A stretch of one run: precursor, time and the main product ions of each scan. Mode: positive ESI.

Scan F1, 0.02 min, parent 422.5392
131.0010 <94>;
149.0121 <100>;
167.0208 <45>;
393.9727 <25>

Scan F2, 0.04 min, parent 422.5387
119.0006 <17>;
131.0019 <100>;
149.0128 <92>;
167.0216 <49>;
209.0299 <15>

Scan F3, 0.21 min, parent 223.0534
108.9639 <7>;
116.9875 <7>;
126.9732 <19>;
128.9715 <6>;
134.9993 <12>;
144.9828 <33>;
145.9847 <7>;
146.9815 <12>;
153.0077 <11>;
154.9680 <7>;
162.9942 <100>;
163.9936 <28>;
164.9912 <24>;
172.9790 <8>;
181.0037 <8>;
190.9892 <51>;
191.9895 <12>;
192.9868 <15>;
200.9719 <14>;
218.9829 <24>;
219.9830 <18>;
220.9807 <14>

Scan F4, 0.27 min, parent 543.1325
116.0689 <3>;
118.0860 <3>;
145.0483 <2>;
245.0517 <2>;
263.0629 <2>;
345.1091 <2>;
381.0850 <2>;
509.1342 <2>;
540.2378 <3>;
541.2310 <2>;
543.1329 <100>

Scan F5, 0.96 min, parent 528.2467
70.0661 <3>;
116.0707 <40>;
144.0821 <5>;
146.0606 <13>;
156.0798 <3>;
159.0911 <5>;
181.0975 <60>;
182.1010 <7>;
188.0711 <100>;
189.0738 <13>;
205.0974 <21>;
206.1014 <4>;
209.0931 <50>;
210.0942 <6>;
213.1220 <4>;
229.0973 <10>;
276.1240 <4>;
324.1548 <6>;
331.1308 <3>;
332.1149 <5>;
349.1394 <7>

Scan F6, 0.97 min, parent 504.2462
116.0703 <3>;
146.0615 <14>;
159.0939 <4>;
183.1152 <4>;
188.0712 <100>;
189.0752 <13>;
205.0973 <23>;
206.0989 <3>;
242.1530 <3>;
243.1325 <4>

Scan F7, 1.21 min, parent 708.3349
101.0712 <5>;
116.0704 <5>;
146.0925 <5>;
212.1029 <3>;
213.1239 <100>;
214.1260 <11>;
239.1156 <3>;
240.0978 <19>;
257.1248 <14>;
323.1729 <4>;
351.1323 <7>;
368.1579 <30>;
369.1603 <6>;
385.1852 <14>;
462.1615 <3>;
479.1920 <3>;
496.2181 <19>;
497.2180 <5>

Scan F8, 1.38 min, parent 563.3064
86.0979 <14>;
145.0972 <28>;
155.0818 <16>;
171.0771 <25>;
173.0934 <63>;
173.1290 <40>;
189.0867 <13>;
201.1237 <23>;
203.1402 <24>;
238.1187 <29>;
256.1302 <49>;
272.1248 <18>;
284.1636 <20>;
307.1402 <18>;
325.1527 <73>;
343.1624 <100>;
344.1661 <14>;
361.1738 <20>;
438.2425 <13>;
446.2649 <14>;
456.2486 <28>;
457.2498 <11>

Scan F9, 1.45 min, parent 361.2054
72.0818 <7>;
81.0323 <4>;
86.0984 <5>;
110.0705 <5>;
114.0920 <8>;
120.0804 <9>;
129.1023 <16>;
130.0623 <5>;
159.1123 <57>;
163.0752 <8>;
164.1044 <10>;
175.1056 <8>;
182.1154 <9>;
184.0986 <5>;
187.1111 <8>;
200.1282 <100>;
201.1304 <22>;
218.1390 <26>;
224.1162 <5>;
307.1665 <20>;
325.1761 <13>;
359.1981 <4>

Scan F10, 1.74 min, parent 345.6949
70.0666 <13>;
105.0347 <12>;
112.0857 <10>;
115.0844 <8>;
130.0686 <8>;
147.0428 <6>;
169.0778 <8>;
187.1093 <13>;
195.0917 <7>;
211.0872 <33>;
215.0818 <10>;
235.0882 <9>;
239.0810 <40>;
239.1533 <15>;
247.0883 <7>;
257.0921 <19>;
268.0858 <8>;
283.1096 <11>;
285.0877 <28>;
329.1153 <100>;
330.1182 <17>;
331.1241 <10>

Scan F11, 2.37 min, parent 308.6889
84.0826 <4>;
86.0981 <5>;
119.0482 <10>;
120.0829 <3>;
129.1032 <16>;
131.0021 <3>;
147.0452 <100>;
148.0490 <12>;
149.0142 <4>;
158.0616 <4>;
204.1055 <4>;
216.1059 <4>;
307.1804 <5>

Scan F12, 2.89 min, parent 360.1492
70.0669 <4>;
84.0819 <5>;
86.0968 <5>;
122.0628 <4>;
123.0445 <20>;
129.1040 <7>;
136.0755 <8>;
147.0461 <12>;
149.0677 <4>;
163.0771 <18>;
165.0557 <8>;
173.0616 <5>;
179.0720 <8>;
190.0872 <18>;
191.0728 <100>;
192.0762 <9>;
203.0714 <4>;
208.0991 <77>;
209.0987 <4>;
325.1149 <4>;
343.1274 <7>;
360.1511 <5>

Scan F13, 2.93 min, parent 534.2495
85.0308 <5>;
86.0977 <3>;
127.0394 <5>;
131.1304 <3>;
138.0550 <5>;
145.0519 <8>;
150.0563 <6>;
166.0518 <83>;
167.0563 <4>;
178.0519 <61>;
179.0561 <4>;
194.0469 <100>;
195.0518 <9>;
196.0631 <10>;
212.0578 <23>;
291.1669 <22>;
295.1006 <8>;
321.0792 <6>;
372.1950 <6>;
453.2228 <5>;
534.2491 <19>

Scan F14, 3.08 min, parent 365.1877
113.0720 <8>;
114.1037 <8>;
131.1311 <5>;
147.1260 <58>;
155.0945 <7>;
171.0462 <6>;
173.1056 <29>;
197.1029 <5>;
219.0947 <11>;
235.0791 <7>;
237.0938 <9>;
247.0786 <12>;
255.1351 <7>;
263.0740 <41>;
264.0775 <8>;
265.0898 <83>;
266.0933 <14>;
284.1594 <58>;
291.0694 <100>;
292.0728 <17>;
336.1645 <8>;
365.1881 <22>

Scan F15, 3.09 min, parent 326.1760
70.0668 <18>;
72.0819 <11>;
84.0461 <19>;
84.0823 <4>;
86.0983 <7>;
110.0723 <4>;
116.0725 <100>;
117.0743 <6>;
120.0826 <6>;
129.1026 <5>;
136.0757 <5>;
138.0939 <16>;
155.1204 <6>;
169.1359 <11>;
183.1154 <98>;
184.1198 <7>;
197.1336 <5>;
212.0950 <14>

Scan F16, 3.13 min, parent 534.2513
85.0301 <7>;
98.0619 <4>;
114.1044 <5>;
127.0407 <10>;
131.1311 <13>;
145.0515 <8>;
157.1108 <16>;
262.1454 <4>;
291.1683 <100>;
292.1714 <7>;
295.1015 <33>;
296.1046 <6>;
321.0814 <26>;
322.0852 <6>;
372.1957 <16>;
372.6986 <7>;
425.2260 <19>;
426.2297 <5>;
451.2053 <6>;
453.2240 <14>;
453.7251 <8>;
534.2514 <78>

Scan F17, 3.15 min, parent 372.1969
98.0618 <11>;
114.1046 <15>;
115.0886 <6>;
131.1314 <37>;
157.1112 <47>;
201.0587 <6>;
212.1087 <5>;
235.0795 <7>;
262.1456 <5>;
263.0749 <9>;
267.1066 <13>;
277.0909 <13>;
278.0625 <11>;
291.1688 <50>;
293.0864 <49>;
294.0897 <9>;
295.1020 <100>;
296.1053 <19>;
321.0818 <77>;
322.0848 <15>;
366.1777 <5>;
372.1966 <16>

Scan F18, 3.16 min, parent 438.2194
85.0302 <5>;
98.0620 <6>;
114.1045 <9>;
127.0413 <6>;
131.1311 <22>;
157.1111 <19>;
211.1009 <8>;
247.0801 <5>;
247.1400 <8>;
263.0753 <10>;
265.0906 <52>;
266.0937 <11>;
276.1631 <100>;
277.1661 <6>;
291.0704 <45>;
292.0743 <9>;
357.1909 <10>;
395.2154 <31>;
396.2176 <8>;
404.1686 <5>;
421.1959 <9>;
438.2186 <33>

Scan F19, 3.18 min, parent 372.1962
98.0617 <12>;
114.1042 <15>;
115.0886 <5>;
131.1311 <39>;
157.1109 <47>;
201.0577 <5>;
212.1081 <6>;
235.0787 <8>;
262.1449 <5>;
263.0743 <11>;
267.1058 <13>;
277.0897 <13>;
278.0618 <11>;
291.1680 <47>;
293.0854 <49>;
294.0894 <10>;
295.1011 <100>;
296.1053 <18>;
321.0811 <77>;
322.0844 <14>;
366.1761 <5>;
372.1956 <14>

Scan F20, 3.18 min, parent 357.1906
98.0615 <11>;
114.1046 <18>;
115.0884 <4>;
131.1311 <43>;
157.1110 <38>;
171.0466 <8>;
197.1024 <5>;
211.0999 <8>;
219.0842 <7>;
235.0790 <5>;
237.0947 <11>;
247.0793 <16>;
247.1390 <7>;
263.0746 <36>;
264.0779 <7>;
265.0903 <100>;
266.0932 <20>;
276.1625 <55>;
291.0697 <89>;
292.0732 <16>;
336.1661 <7>;
357.1903 <12>

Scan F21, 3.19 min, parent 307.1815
117.0355 <5>;
145.0302 <40>;
146.0341 <4>;
147.1263 <11>;
149.0621 <5>;
173.1058 <5>;
177.0573 <100>;
178.0607 <10>;
235.0785 <3>;
263.0741 <3>;
267.1056 <4>;
278.0616 <12>;
293.0852 <16>;
295.1007 <11>;
307.1800 <7>

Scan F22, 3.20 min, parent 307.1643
129.1150 <12>;
130.0993 <14>;
145.0303 <38>;
147.1260 <68>;
155.0953 <9>;
173.1059 <30>;
175.0423 <8>;
177.0574 <81>;
178.0608 <8>;
201.0580 <14>;
207.0829 <13>;
235.0785 <24>;
263.0742 <18>;
265.0898 <10>;
267.1058 <20>;
277.0906 <18>;
278.0616 <95>;
279.0653 <18>;
293.0850 <100>;
294.0887 <19>;
295.1005 <56>;
296.1047 <10>

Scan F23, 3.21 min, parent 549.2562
114.1027 <5>;
127.0410 <7>;
129.1036 <4>;
131.1297 <6>;
145.0521 <8>;
157.1109 <17>;
185.1670 <5>;
213.1229 <5>;
277.1493 <5>;
292.1582 <5>;
306.1733 <100>;
306.6745 <44>;
307.1005 <4>;
307.1672 <13>;
325.1115 <16>;
351.0916 <25>;
352.0972 <6>;
387.2005 <8>;
455.2373 <19>;
468.2299 <8>;
481.2151 <4>;
549.2563 <58>

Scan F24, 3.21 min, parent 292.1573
70.0669 <6>;
88.0776 <6>;
112.0881 <6>;
129.1146 <13>;
130.0992 <15>;
143.0505 <6>;
147.1261 <64>;
155.0946 <8>;
171.0461 <17>;
173.1057 <30>;
191.0887 <11>;
207.0836 <24>;
209.0997 <6>;
219.0841 <21>;
235.0789 <51>;
236.0839 <8>;
237.0944 <21>;
247.0785 <37>;
263.0741 <100>;
264.0771 <16>;
265.0893 <71>;
266.0934 <14>

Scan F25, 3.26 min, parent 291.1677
72.0826 <6>;
98.0616 <11>;
114.1044 <25>;
131.1309 <41>;
157.1103 <39>;
175.0412 <5>;
201.0578 <12>;
207.0830 <14>;
234.0704 <7>;
235.0788 <24>;
236.0831 <6>;
249.0935 <5>;
250.0667 <9>;
252.0820 <7>;
262.0664 <7>;
263.0743 <24>;
264.0792 <6>;
265.0898 <14>;
267.1053 <19>;
277.0900 <17>;
278.0616 <100>;
279.0658 <19>

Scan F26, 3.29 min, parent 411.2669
70.0669 <9>;
72.0824 <5>;
98.0605 <3>;
116.0723 <20>;
120.0817 <3>;
136.0763 <5>;
167.0850 <3>;
169.1363 <100>;
170.1398 <11>;
197.1315 <94>;
198.1341 <10>;
215.1426 <10>;
296.2019 <11>;
297.2050 <3>;
312.1970 <8>;
411.2691 <5>

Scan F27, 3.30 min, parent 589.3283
70.0672 <12>;
86.0981 <33>;
120.0821 <15>;
129.1032 <21>;
136.0779 <28>;
157.1355 <80>;
163.0732 <21>;
181.1000 <15>;
185.1308 <100>;
197.1318 <22>;
200.1376 <14>;
201.1245 <16>;
213.1261 <15>;
215.1433 <55>;
228.1404 <13>;
243.1380 <27>;
244.1378 <19>;
276.1618 <66>;
312.1631 <13>;
314.1756 <78>;
315.1781 <21>;
586.3862 <13>

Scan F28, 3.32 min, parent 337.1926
70.0677 <5>;
84.0461 <3>;
86.0985 <4>;
119.0510 <9>;
120.0830 <3>;
145.0292 <3>;
147.0459 <20>;
175.0419 <51>;
176.0469 <6>;
177.0566 <8>;
181.0996 <20>;
205.1029 <4>;
207.0686 <100>;
208.0712 <9>;
209.0920 <5>;
229.1589 <3>;
278.1426 <3>;
337.1901 <8>

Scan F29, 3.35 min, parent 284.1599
70.0670 <14>;
110.0709 <20>;
114.1045 <23>;
120.0838 <13>;
129.1157 <13>;
131.1310 <37>;
157.1092 <43>;
160.0779 <21>;
170.0620 <14>;
171.0477 <19>;
207.0860 <21>;
208.0884 <19>;
219.0846 <28>;
235.0803 <39>;
237.0946 <25>;
247.0810 <43>;
251.0747 <18>;
263.0732 <100>;
264.0796 <18>;
265.0903 <87>;
266.0937 <18>;
279.0693 <19>

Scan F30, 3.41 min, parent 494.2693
72.0827 <15>;
86.0982 <19>;
116.0727 <9>;
120.0819 <53>;
129.1046 <15>;
131.0830 <29>;
136.0759 <13>;
143.1197 <100>;
144.1227 <10>;
159.0788 <55>;
166.0891 <83>;
171.1150 <51>;
173.1286 <11>;
177.1059 <10>;
211.1476 <10>;
223.1107 <77>;
272.1649 <15>;
299.1636 <23>;
311.1749 <9>;
321.0793 <9>;
324.1617 <35>;
325.1604 <9>

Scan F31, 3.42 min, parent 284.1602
88.0775 <6>;
114.1040 <8>;
130.1001 <10>;
143.0512 <7>;
147.1265 <69>;
155.0950 <7>;
171.0479 <17>;
173.1064 <29>;
179.0879 <8>;
191.0889 <9>;
207.0844 <33>;
208.0879 <7>;
209.0975 <7>;
219.0839 <24>;
235.0799 <53>;
236.0843 <13>;
237.0945 <22>;
247.0791 <36>;
263.0748 <100>;
264.0784 <18>;
265.0899 <79>;
266.0949 <13>

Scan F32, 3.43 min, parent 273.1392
84.0466 <6>;
86.0982 <8>;
91.0569 <6>;
103.0568 <5>;
110.0727 <10>;
119.0500 <24>;
120.0542 <5>;
120.0792 <6>;
127.0998 <23>;
129.1043 <6>;
147.0464 <100>;
148.0517 <9>;
160.0788 <6>;
168.0508 <13>;
184.0815 <9>;
212.0782 <6>;
213.1076 <26>;
214.1089 <6>;
235.0804 <6>;
255.1260 <20>;
263.0752 <8>;
271.1494 <6>

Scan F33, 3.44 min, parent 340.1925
70.0672 <20>;
84.0463 <18>;
86.0976 <11>;
110.0717 <15>;
112.0885 <5>;
120.0820 <10>;
129.1021 <7>;
130.0671 <4>;
132.0854 <5>;
132.1048 <13>;
136.0784 <6>;
145.0315 <14>;
147.0461 <19>;
177.0581 <18>;
181.0994 <100>;
182.1035 <11>;
209.0945 <32>;
210.0984 <5>;
211.1480 <5>;
229.1581 <18>;
255.1098 <4>;
265.0847 <5>

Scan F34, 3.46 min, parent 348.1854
98.0617 <13>;
114.1051 <9>;
120.0837 <10>;
131.1317 <26>;
157.1100 <20>;
171.0479 <10>;
204.1008 <17>;
219.0853 <14>;
235.0782 <14>;
237.0948 <13>;
247.0790 <22>;
257.1643 <17>;
263.0741 <61>;
264.0779 <18>;
265.0912 <100>;
266.0959 <18>;
275.1765 <26>;
276.1656 <12>;
291.0713 <96>;
292.0722 <21>;
301.1556 <18>;
348.1845 <20>

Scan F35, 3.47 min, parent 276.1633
72.0827 <8>;
98.0619 <14>;
114.1045 <26>;
131.1314 <49>;
143.0516 <8>;
157.1115 <42>;
171.0474 <23>;
179.0884 <8>;
191.0889 <12>;
207.0843 <33>;
209.0995 <7>;
218.0766 <6>;
219.0843 <30>;
235.0797 <53>;
236.0836 <10>;
237.0953 <30>;
247.0801 <40>;
248.0841 <8>;
263.0753 <96>;
264.0789 <17>;
265.0910 <100>;
266.0947 <17>

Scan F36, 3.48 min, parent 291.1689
72.0829 <7>;
98.0620 <14>;
114.1047 <23>;
131.1315 <45>;
157.1113 <42>;
175.0418 <7>;
201.0587 <14>;
207.0842 <15>;
234.0720 <6>;
235.0797 <29>;
236.0847 <7>;
250.0676 <7>;
252.0827 <8>;
253.0897 <7>;
262.0667 <8>;
263.0748 <23>;
265.0907 <9>;
267.1064 <26>;
277.0910 <19>;
278.0627 <100>;
279.0666 <19>;
280.0762 <6>

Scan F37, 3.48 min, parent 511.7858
70.0673 <20>;
141.1038 <9>;
153.1051 <73>;
154.1077 <9>;
169.1001 <10>;
183.1528 <18>;
201.1095 <100>;
202.1125 <14>;
211.1484 <8>;
212.1434 <12>;
229.1052 <56>;
237.1391 <22>;
254.1662 <10>;
276.1635 <57>;
291.0716 <10>;
291.1692 <21>;
300.1437 <20>;
324.1726 <12>;
381.1964 <8>;
395.2141 <12>;
399.2076 <14>;
496.2609 <23>

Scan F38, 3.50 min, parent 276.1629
72.0826 <7>;
98.0619 <13>;
114.1045 <25>;
131.1314 <49>;
143.0519 <7>;
144.0587 <6>;
157.1111 <44>;
171.0474 <21>;
179.0879 <8>;
191.0885 <12>;
207.0841 <32>;
218.0757 <7>;
219.0836 <31>;
235.0795 <53>;
236.0840 <9>;
237.0952 <28>;
247.0799 <40>;
248.0825 <7>;
263.0748 <98>;
264.0783 <17>;
265.0905 <100>;
266.0940 <16>

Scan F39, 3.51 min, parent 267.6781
103.0562 <24>;
112.0889 <6>;
120.0827 <100>;
121.0862 <8>;
158.0952 <3>;
175.1220 <16>;
185.1063 <5>;
229.1585 <4>;
239.1541 <9>;
257.1656 <3>

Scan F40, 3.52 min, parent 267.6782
72.0828 <4>;
103.0561 <23>;
112.0886 <5>;
115.0888 <3>;
120.0827 <100>;
121.0858 <8>;
175.1219 <14>;
185.1072 <4>;
229.1580 <3>;
239.1546 <7>

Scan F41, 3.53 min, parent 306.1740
72.0824 <10>;
98.0620 <24>;
114.1043 <40>;
115.0887 <10>;
131.1310 <85>;
137.0614 <10>;
157.1111 <100>;
201.0580 <46>;
211.1009 <14>;
233.0638 <18>;
237.0949 <12>;
250.0665 <11>;
263.0742 <10>;
264.0814 <10>;
265.0905 <39>;
266.0959 <11>;
278.0619 <10>;
291.0701 <10>;
292.0775 <28>;
293.0855 <55>;
294.0899 <11>;
297.1166 <13>

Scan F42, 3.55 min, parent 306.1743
72.0829 <13>;
98.0619 <32>;
114.1046 <45>;
131.1314 <83>;
137.0617 <12>;
157.1111 <100>;
201.0583 <52>;
205.0683 <11>;
233.0637 <20>;
237.0957 <15>;
250.0665 <15>;
263.0749 <11>;
264.0821 <11>;
265.0906 <46>;
278.0620 <11>;
280.0777 <11>;
291.0705 <12>;
292.0781 <36>;
293.0527 <17>;
293.0859 <56>;
294.0894 <13>;
297.1172 <12>

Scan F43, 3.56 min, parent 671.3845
86.0994 <33>;
116.0725 <39>;
129.1045 <25>;
155.0831 <39>;
157.1007 <24>;
213.1263 <43>;
224.1077 <68>;
242.1190 <53>;
295.1797 <34>;
306.1742 <61>;
313.1935 <48>;
323.1767 <52>;
341.1884 <45>;
380.1995 <34>;
398.2116 <42>;
451.2740 <31>;
458.2684 <77>;
469.2859 <52>;
479.2695 <89>;
497.2802 <64>;
515.2906 <76>;
671.3823 <100>

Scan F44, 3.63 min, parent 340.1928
70.0669 <9>;
84.0462 <15>;
86.0981 <28>;
116.0723 <100>;
117.0756 <5>;
129.0684 <8>;
141.0676 <3>;
197.1312 <55>;
198.1360 <4>

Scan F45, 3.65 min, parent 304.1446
72.0829 <11>;
87.0457 <11>;
98.0619 <13>;
114.0577 <34>;
114.1035 <12>;
115.0422 <16>;
120.0802 <20>;
126.0593 <11>;
131.1319 <24>;
156.0768 <10>;
157.1106 <25>;
168.1050 <100>;
187.0637 <9>;
207.0844 <8>;
211.1239 <9>;
235.0770 <11>;
247.0815 <10>;
263.0762 <21>;
265.0873 <28>;
291.0711 <17>;
292.0900 <11>;
293.0872 <12>

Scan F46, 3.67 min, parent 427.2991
70.0672 <15>;
86.0979 <28>;
116.0728 <36>;
120.0818 <16>;
129.1055 <10>;
157.0995 <34>;
167.0842 <30>;
169.1376 <31>;
171.1520 <42>;
173.1306 <41>;
183.1498 <12>;
185.0948 <47>;
185.1692 <34>;
197.1337 <22>;
199.1464 <27>;
201.1263 <13>;
211.1467 <14>;
213.1643 <16>;
247.0904 <100>;
248.0944 <20>;
265.1020 <73>;
266.1045 <12>

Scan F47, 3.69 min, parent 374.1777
70.0672 <18>;
84.0460 <12>;
120.0823 <49>;
121.0859 <4>;
166.0893 <16>;
181.1002 <100>;
182.1026 <8>;
209.0954 <30>;
210.0986 <4>;
263.1439 <9>;
313.1246 <5>;
357.1496 <5>;
359.1674 <8>

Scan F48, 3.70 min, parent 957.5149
147.0783 <10>;
226.1226 <5>;
244.1336 <100>;
245.1353 <10>;
257.1297 <6>;
339.2065 <4>;
354.1837 <9>;
355.1696 <6>;
372.1934 <7>;
441.2174 <5>;
467.2711 <6>;
500.2554 <4>;
569.2781 <8>;
634.4026 <4>;
762.4656 <21>;
763.4674 <10>;
771.4185 <4>;
812.4023 <5>;
813.4058 <4>;
835.4511 <6>;
835.9574 <6>;
957.5119 <6>

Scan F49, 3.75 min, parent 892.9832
197.1309 <25>;
226.1232 <60>;
227.1070 <50>;
240.1020 <26>;
244.1324 <30>;
257.1289 <49>;
296.2000 <23>;
313.1567 <21>;
340.1671 <20>;
354.1843 <29>;
372.1939 <32>;
441.2180 <36>;
467.2697 <43>;
569.2764 <43>;
684.3428 <35>;
762.4636 <100>;
763.4655 <46>;
771.4197 <28>;
771.9222 <23>;
835.4491 <50>;
835.9486 <57>;
836.4526 <24>

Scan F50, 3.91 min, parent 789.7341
86.0971 <16>;
110.0716 <10>;
148.0603 <9>;
169.0977 <7>;
185.1652 <100>;
186.1687 <11>;
213.1269 <7>;
213.1603 <74>;
214.1630 <10>;
226.1182 <8>;
247.1302 <7>;
284.1982 <20>;
415.2211 <9>;
695.0020 <21>;
695.3341 <20>;
695.6723 <14>;
696.0058 <8>;
718.6808 <18>;
719.0128 <16>;
719.3515 <13>;
719.6790 <8>;
789.7321 <10>

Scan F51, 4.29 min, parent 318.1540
86.0960 <38>;
114.0546 <100>;
115.0380 <36>;
126.0534 <7>;
130.0863 <4>;
140.0683 <20>;
144.0670 <5>;
149.0573 <4>;
162.0892 <4>;
182.1169 <58>;
183.1100 <4>;
187.0593 <7>;
200.1231 <7>;
204.1211 <6>;
228.0996 <6>;
228.1232 <7>;
302.0873 <4>

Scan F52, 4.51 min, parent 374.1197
179.0332 <100>;
180.0361 <13>;
193.0507 <4>;
197.0427 <5>;
235.0964 <10>;
260.0878 <3>;
299.0901 <18>;
300.0967 <5>;
302.1031 <3>;
355.1540 <15>;
356.1555 <4>;
374.1196 <6>

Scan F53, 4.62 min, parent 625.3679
475.9929 <3>;
477.9876 <4>;
540.0046 <11>;
558.0132 <4>;
622.0269 <100>;
623.0304 <25>

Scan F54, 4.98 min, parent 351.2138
105.0679 <14>;
133.0645 <100>;
151.0768 <9>;
153.0557 <11>;
161.0598 <43>;
177.0555 <8>;
179.0722 <8>;
189.0556 <29>;
195.0682 <9>;
201.1249 <16>;
207.0641 <25>;
213.0776 <13>;
225.0765 <20>;
233.0898 <8>;
243.1048 <8>;
244.1039 <11>;
257.1164 <11>;
263.1279 <8>;
290.1147 <8>;
331.1887 <10>;
349.1958 <12>;
351.2160 <64>

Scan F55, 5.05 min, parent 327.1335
129.0696 <13>;
156.0800 <100>;
157.0839 <9>;
184.0754 <46>;
185.0758 <5>;
212.0708 <22>

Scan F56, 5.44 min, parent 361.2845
95.0864 <7>;
133.0645 <6>;
135.0790 <8>;
147.0797 <11>;
151.0736 <10>;
161.0959 <10>;
163.0768 <19>;
175.0761 <11>;
175.1104 <6>;
227.0905 <6>;
239.0890 <6>;
245.1892 <8>;
246.1264 <9>;
306.2786 <10>;
324.2900 <100>;
325.2954 <15>;
341.3165 <39>;
342.3168 <12>;
344.2551 <8>;
345.2022 <7>;
359.3261 <7>;
361.2794 <7>

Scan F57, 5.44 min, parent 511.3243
150.0952 <1>;
155.0345 <1>;
203.0507 <10>;
204.0614 <1>;
331.2609 <14>;
332.2627 <4>;
419.1714 <1>;
423.2626 <1>;
425.3081 <2>;
437.1651 <1>;
511.3233 <100>

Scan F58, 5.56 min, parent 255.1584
91.0539 <4>;
105.0672 <3>;
109.0987 <4>;
115.0543 <19>;
117.0664 <6>;
135.0835 <3>;
135.1175 <4>;
139.0770 <4>;
141.0695 <8>;
151.1481 <6>;
165.0696 <40>;
166.0742 <7>;
167.0713 <22>;
168.0796 <5>;
175.0764 <4>;
180.0790 <29>;
181.0829 <6>;
182.0951 <100>;
183.0996 <15>;
210.0909 <43>;
211.0949 <5>;
228.1008 <35>

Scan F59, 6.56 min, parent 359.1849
105.0337 <26>;
149.0602 <100>;
150.0628 <11>;
163.0733 <6>;
191.0691 <5>;
303.1234 <7>;
357.2057 <5>

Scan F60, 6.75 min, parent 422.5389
131.0001 <69>;
149.0117 <100>;
153.0056 <33>;
167.0224 <41>;
245.1136 <48>

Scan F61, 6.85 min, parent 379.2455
109.1030 <2>;
202.1074 <2>;
319.2240 <15>;
320.2296 <3>;
379.2454 <100>

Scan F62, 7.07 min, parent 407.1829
241.0428 <12>;
269.0388 <100>;
270.0389 <8>;
293.1080 <5>;
338.0995 <5>;
389.1762 <7>;
407.1823 <98>

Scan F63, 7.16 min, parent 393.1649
239.0290 <16>;
268.0323 <6>;
365.1664 <5>;
375.1590 <2>;
393.1651 <100>

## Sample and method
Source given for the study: food metagenome
Mass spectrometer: maXis
Method: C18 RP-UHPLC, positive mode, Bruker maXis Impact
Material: berliner weisse beer
Beverage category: wheat beer
Extract: ethanol extraction
Title: GFOP beverage
